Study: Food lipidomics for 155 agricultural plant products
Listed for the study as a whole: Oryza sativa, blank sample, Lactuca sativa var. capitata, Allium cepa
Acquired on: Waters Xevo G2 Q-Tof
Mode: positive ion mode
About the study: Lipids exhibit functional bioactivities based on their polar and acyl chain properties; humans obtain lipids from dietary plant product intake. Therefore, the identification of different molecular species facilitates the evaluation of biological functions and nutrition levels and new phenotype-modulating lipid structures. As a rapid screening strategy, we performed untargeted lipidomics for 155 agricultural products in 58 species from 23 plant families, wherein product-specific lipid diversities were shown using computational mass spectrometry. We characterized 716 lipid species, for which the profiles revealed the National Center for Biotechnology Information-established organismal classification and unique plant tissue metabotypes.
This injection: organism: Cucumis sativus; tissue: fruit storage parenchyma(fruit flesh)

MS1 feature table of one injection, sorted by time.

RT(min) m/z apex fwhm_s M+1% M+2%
2.29 259.190 1.3e3 5 - -
2.29 281.250 8.2e2 6 - -
2.29 128.107 4.2e2 12 - -
2.29 197.006 3.6e2 5 - -
2.31 185.119 6.6e2 4 - -
2.31 393.247 6.5e2 5 - -
2.31 386.330 5.7e2 5 - -
2.31 461.179 5.4e2 6 - -
2.31 463.176 4.0e2 6 - -
2.34 391.284 4.3e2 6 - -
2.34 300.294 3.8e2 9 - -
2.35 521.347 4.8e2 3 - -
2.35 496.417 3.3e2 3 - -
2.35 271.276 3.3e2 3 - -
2.36 772.474 8.5e2 2 - -
2.36 573.412 6.2e2 1 - -
2.36 155.115 3.4e2 4 - -
2.36 429.369 5.1e2 3 - -
2.36 461.365 3.4e2 4 - -
2.37 1163.332 9.6e2 3 - -
2.37 118.087 3.8e2 2 - -
2.38 485.305 6.0e2 2 - -
2.38 257.273 4.7e2 2 - -
2.38 568.394 5.7e2 3 - -
2.38 581.405 4.0e2 2 - -
2.38 601.444 3.6e2 2 - -
2.38 279.165 3.4e2 4 - -
2.38 755.428 6.9e2 1 - -
2.39 702.477 1.1e3 5 71 -
2.39 618.423 4.2e2 4 - -
2.39 297.269 3.8e2 1 - -
2.39 702.467 1.3e3 3 59 -
2.39 827.532 8.3e2 2 - -
2.39 386.133 7.3e2 3 - -
2.39 169.133 7.1e2 2 - -
2.39 301.217 6.0e2 3 - -
2.39 525.307 5.0e2 2 - -
2.39 661.406 4.5e2 2 - -
2.39 463.389 4.2e2 3 - -
2.40 335.150 7.2e2 2 - -
2.40 429.377 5.5e2 1 - -
2.40 678.474 4.3e2 2 - -
2.40 714.478 4.2e2 2 - -
2.40 392.204 4.0e2 2 - -
2.40 149.933 1.3e3 9 - -
2.40 650.437 6.2e2 9 - -
2.41 147.933 1.3e3 11 - -
2.41 580.398 1.2e3 2 - -
2.41 170.132 1.0e3 13 - -
2.41 171.143 9.5e2 2 - -
2.41 333.152 7.7e2 4 - -
2.41 828.531 3.6e2 3 - -
2.41 183.153 3.3e2 2 - -
2.41 660.422 1.3e3 3 42 -
2.41 296.263 8.9e2 4 - -
2.41 271.272 6.4e2 3 18 -
2.41 301.223 6.1e2 1 - -
2.41 333.155 5.2e2 2 - -
2.41 690.510 4.3e2 3 - -
2.42 190.959 9.9e2 6 - -
2.42 128.106 7.0e2 4 - -
2.42 285.222 6.4e2 4 - -
2.42 149.025 4.6e2 4 - -
2.42 581.401 4.0e2 2 - -
2.42 593.262 3.3e2 3 - -
2.42 171.152 6.8e2 5 - -
2.42 114.090 4.9e2 1 - -
2.43 827.548 6.4e2 4 - -
2.43 583.418 6.2e2 3 - -
2.43 726.484 3.7e2 1 - -
2.43 680.483 9.9e2 4 66 -
2.43 580.410 9.1e2 2 - -
2.43 170.131 8.4e2 3 - -
2.43 199.171 5.1e2 5 - -
2.43 827.503 4.6e2 2 - -
2.43 482.326 4.1e2 2 - -
2.44 688.483 3.7e2 2 - -
2.44 827.521 7.2e2 2 - -
2.44 313.278 5.4e2 2 - -
2.45 128.110 4.8e2 15 - -
2.45 170.126 7.1e2 3 - -
2.45 429.372 8.5e2 3 32 -
2.45 149.027 3.8e2 1 - -
2.45 185.155 3.7e2 5 - -
2.46 141.088 5.3e2 2 - -
2.46 142.122 3.3e2 3 - -
2.46 688.504 3.2e2 2 - -
2.47 591.421 4.2e2 1 - -
2.48 680.494 5.8e2 2 - -
2.49 567.384 7.7e2 5 - -
2.49 638.435 7.7e2 4 - -
2.49 170.136 4.6e2 2 - -
2.49 696.467 4.2e2 1 - -
2.49 128.106 3.9e2 6 - -
2.50 603.429 1.0e3 8 - -
2.50 349.276 4.6e2 4 - -
2.50 149.021 3.4e2 4 - -
2.51 282.281 1.3e3 3 - -
2.51 565.407 1.3e3 7 - -
2.51 567.413 5.7e2 4 - -
